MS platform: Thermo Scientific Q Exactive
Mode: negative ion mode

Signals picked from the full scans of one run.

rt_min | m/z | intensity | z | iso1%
10.00 | 213.077 | 6.1e5 | 1 | 13
10.00 | 199.061 | 4.3e5 | - | -
10.00 | 245.067 | 4.0e5 | - | -
10.00 | 303.109 | 3.7e5 | 1 | 19
10.00 | 247.119 | 3.4e5 | - | -
10.00 | 292.061 | 2.9e5 | - | -
10.00 | 108.029 | 2.4e5 | - | -
10.00 | 196.025 | 2.3e5 | - | -
10.00 | 155.071 | 1.8e5 | - | -
10.00 | 181.014 | 1.8e5 | - | -
10.01 | 187.025 | 1.4e6 | 1 | 8
10.01 | 171.066 | 1.3e6 | 1 | 9
10.01 | 127.077 | 1.1e6 | 1 | 8
10.01 | 157.014 | 5.0e5 | - | -
10.01 | 106.041 | 4.6e5 | - | -
10.01 | 185.082 | 2.9e5 | - | -
10.01 | 227.068 | 2.8e5 | - | -
10.01 | 133.014 | 1.8e5 | - | -
10.01 | 320.056 | 3.6e5 | - | -
10.01 | 228.088 | 3.4e5 | - | -
10.01 | 197.082 | 3.0e5 | - | -
10.01 | 143.035 | 3.0e5 | - | -
10.01 | 279.095 | 2.6e5 | - | -
10.01 | 125.024 | 2.5e5 | - | -
10.01 | 163.061 | 1.9e5 | - | -
10.02 | 165.040 | 1.4e6 | 1 | 5
10.02 | 362.103 | 6.2e5 | 1 | 15
10.02 | 127.040 | 5.1e5 | - | -
10.02 | 142.996 | 4.6e5 | - | -
10.02 | 231.051 | 4.0e5 | - | -
10.02 | 254.982 | 3.7e5 | - | -
10.02 | 167.021 | 3.1e5 | - | -
10.02 | 309.040 | 2.7e5 | - | -
10.02 | 241.012 | 2.6e5 | - | -
10.02 | 125.900 | 2.6e5 | - | -
10.02 | 219.051 | 2.1e5 | - | -
10.02 | 350.110 | 1.8e5 | - | -
10.02 | 152.986 | 5.7e5 | - | -
10.03 | 100.986 | 2.8e5 | - | -
10.03 | 102.056 | 2.2e5 | - | -
10.03 | 224.024 | 7.9e5 | 1 | 8
10.03 | 217.035 | 6.9e5 | 1 | 10
10.04 | 273.098 | 9.3e5 | 1 | 14
10.04 | 72.993 | 3.8e5 | - | -
10.04 | 178.072 | 2.6e5 | - | -
10.06 | 205.072 | 4.0e5 | - | -
10.06 | 177.096 | 3.2e5 | - | -
10.07 | 297.146 | 2.8e5 | - | -
10.07 | 125.900 | 2.3e5 | - | -
10.07 | 233.067 | 2.1e5 | - | -
10.07 | 360.087 | 2.0e5 | - | -
10.09 | 115.077 | 8.1e5 | - | -
10.09 | 220.029 | 2.8e5 | - | -
10.09 | 130.040 | 2.6e5 | - | -
10.09 | 140.963 | 2.1e5 | - | -
10.09 | 184.025 | 9.8e5 | 1 | 9
10.10 | 96.046 | 8.2e5 | 1 | 7
10.10 | 149.047 | 2.1e5 | - | -
10.11 | 140.035 | 1.0e6 | - | -
10.11 | 113.061 | 4.1e5 | - | -
10.12 | 117.010 | 2.5e5 | - | -
10.13 | 166.996 | 1.9e5 | - | -
10.15 | 175.061 | 1.1e6 | 1 | 8
10.15 | 229.992 | 2.4e5 | - | -
10.15 | 118.014 | 6.5e5 | - | -
10.15 | 117.010 | 3.7e5 | - | -
10.15 | 140.965 | 1.8e5 | - | -
10.16 | 129.056 | 7.7e5 | - | -
10.16 | 207.051 | 4.0e5 | - | -
10.17 | 71.014 | 5.1e5 | - | -
10.17 | 238.025 | 2.0e5 | - | -
10.17 | 130.136 | 1.9e5 | - | -
10.19 | 180.146 | 3.8e5 | - | -
10.19 | 116.113 | 2.3e5 | - | -
10.19 | 99.045 | 9.7e5 | 1 | 6
10.19 | 253.087 | 6.4e5 | 1 | 10
10.19 | 202.049 | 4.6e5 | - | -
10.19 | 124.052 | 3.9e5 | - | -
10.20 | 179.989 | 4.6e5 | 1 | 16
10.20 | 259.130 | 3.5e5 | 1 | 14
10.20 | 160.980 | 2.0e5 | - | -
10.20 | 262.070 | 1.1e6 | 1 | 13
10.20 | 123.963 | 5.9e5 | - | -
10.20 | 327.064 | 4.0e5 | - | -
10.20 | 163.040 | 3.5e5 | 1 | 12
10.20 | 116.031 | 2.9e5 | - | -
10.21 | 119.050 | 2.2e5 | - | -
10.21 | 182.071 | 2.1e5 | - | -
10.22 | 249.022 | 9.4e5 | - | -
10.22 | 125.007 | 4.1e5 | - | -
10.22 | 301.130 | 2.9e5 | - | -
10.22 | 181.966 | 2.7e5 | - | -
10.23 | 271.004 | 1.2e6 | - | -
10.23 | 116.111 | 3.7e5 | - | -
10.23 | 164.000 | 2.7e5 | - | -
10.24 | 206.011 | 6.4e5 | 1 | 11
10.24 | 208.985 | 1.4e6 | - | -
10.24 | 187.061 | 9.2e5 | 1 | 10
10.24 | 125.004 | 2.1e5 | - | -
10.25 | 130.041 | 1.9e5 | - | -
10.25 | 79.957 | 4.7e5 | - | -
10.26 | 179.038 | 7.5e5 | - | -
10.26 | 180.142 | 3.2e5 | - | -
10.27 | 87.045 | 6.1e5 | - | -
10.27 | 106.041 | 3.6e5 | - | -
10.30 | 116.111 | 5.1e5 | - | -
10.31 | 116.031 | 5.6e5 | - | -
10.31 | 179.989 | 2.8e5 | - | -
10.31 | 140.963 | 1.9e5 | - | -
10.32 | 235.954 | 2.1e5 | - | -
10.32 | 302.045 | 3.2e5 | - | -
10.33 | 390.134 | 2.0e5 | - | -
10.34 | 116.112 | 6.1e5 | - | -
10.36 | 175.025 | 2.0e5 | - | -
10.37 | 116.007 | 3.8e5 | - | -
10.37 | 117.010 | 3.6e5 | - | -
10.38 | 173.009 | 5.9e5 | 1 | 7
10.38 | 141.070 | 2.0e5 | - | -
10.39 | 179.038 | 7.6e5 | - | -
10.40 | 327.047 | 1.9e5 | - | -
10.45 | 85.029 | 3.5e5 | - | -
10.45 | 357.110 | 3.1e5 | 1 | 23
10.45 | 116.112 | 8.9e5 | - | -
10.46 | 116.031 | 9.3e5 | - | -
10.47 | 179.038 | 7.8e5 | - | -
10.48 | 140.965 | 1.8e5 | - | -
10.50 | 116.113 | 8.9e5 | - | -
10.50 | 253.087 | 1.9e5 | - | -
10.50 | 99.045 | 1.0e6 | - | -
10.50 | 101.061 | 6.2e5 | - | -
10.50 | 176.984 | 2.1e5 | - | -
10.50 | 163.050 | 2.1e5 | - | -
10.51 | 114.936 | 2.6e5 | - | -
10.52 | 119.017 | 1.1e6 | - | -
10.52 | 290.088 | 2.1e5 | - | -
10.54 | 114.936 | 2.5e5 | - | -
10.55 | 161.111 | 1.9e5 | - | -
10.56 | 116.033 | 1.1e6 | - | -
10.58 | 111.009 | 4.1e5 | - | -
10.58 | 189.041 | 5.2e5 | - | -
10.58 | 118.076 | 3.9e5 | - | -
10.58 | 172.958 | 2.6e5 | - | -
10.59 | 181.010 | 4.7e5 | - | -
10.59 | 114.936 | 2.6e5 | - | -
10.60 | 198.075 | 1.2e6 | - | -
10.60 | 119.017 | 1.0e6 | - | -
10.60 | 179.038 | 7.6e5 | - | -
10.60 | 204.971 | 1.8e5 | - | -
10.62 | 106.041 | 3.2e5 | - | -
10.62 | 212.060 | 2.7e5 | - | -
10.62 | 156.064 | 4.1e5 | - | -
10.62 | 117.069 | 3.3e5 | - | -
10.63 | 116.111 | 1.3e6 | - | -
10.63 | 116.120 | 4.1e5 | - | -
10.63 | 119.947 | 2.0e5 | - | -
10.66 | 87.009 | 4.9e5 | - | -
10.66 | 116.111 | 1.3e6 | 1 | 6
10.66 | 116.033 | 8.8e5 | - | -
10.67 | 141.070 | 1.9e5 | - | -
10.68 | 119.017 | 1.0e6 | - | -
10.68 | 126.905 | 5.9e5 | - | -
10.68 | 116.119 | 4.2e5 | - | -
10.69 | 116.031 | 1.2e6 | - | -
10.69 | 116.023 | 3.2e5 | - | -
10.69 | 140.963 | 2.0e5 | - | -
10.71 | 116.112 | 1.1e6 | 1 | 5
10.71 | 116.034 | 5.1e5 | 1 | 7
10.71 | 114.936 | 2.3e5 | - | -
10.72 | 116.032 | 1.1e6 | 1 | 3
10.75 | 273.053 | 3.9e5 | - | -
10.75 | 116.119 | 3.1e5 | - | -
10.75 | 201.077 | 2.7e5 | - | -
10.75 | 125.900 | 3.4e5 | - | -
10.76 | 114.936 | 2.7e5 | - | -
10.77 | 134.895 | 6.1e5 | - | -
10.77 | 141.071 | 1.9e5 | - | -
10.77 | 130.987 | 1.8e5 | - | -
10.77 | 116.033 | 8.5e5 | 1 | 7
10.79 | 202.072 | 2.9e5 | - | -
10.80 | 87.045 | 1.1e6 | 1 | 6
10.80 | 179.038 | 7.9e5 | - | -
10.80 | 113.025 | 3.0e5 | - | -
10.83 | 114.936 | 3.0e5 | - | -
10.84 | 173.009 | 9.6e5 | - | -
10.85 | 116.112 | 7.8e5 | - | -
10.85 | 189.077 | 3.6e5 | - | -
10.88 | 116.111 | 5.6e5 | - | -
10.88 | 116.972 | 2.8e5 | - | -
10.88 | 185.158 | 2.6e5 | - | -
10.89 | 117.038 | 1.9e5 | - | -
10.91 | 179.038 | 7.6e5 | - | -
10.91 | 302.155 | 8.5e5 | - | -
10.91 | 184.997 | 3.3e5 | - | -
10.92 | 253.087 | 2.3e5 | - | -
10.93 | 106.041 | 4.2e5 | - | -
10.94 | 184.995 | 3.7e5 | - | -
10.94 | 140.963 | 2.0e5 | - | -
10.94 | 244.974 | 1.8e5 | - | -
10.95 | 116.111 | 4.6e5 | - | -
10.95 | 185.156 | 3.9e5 | - | -
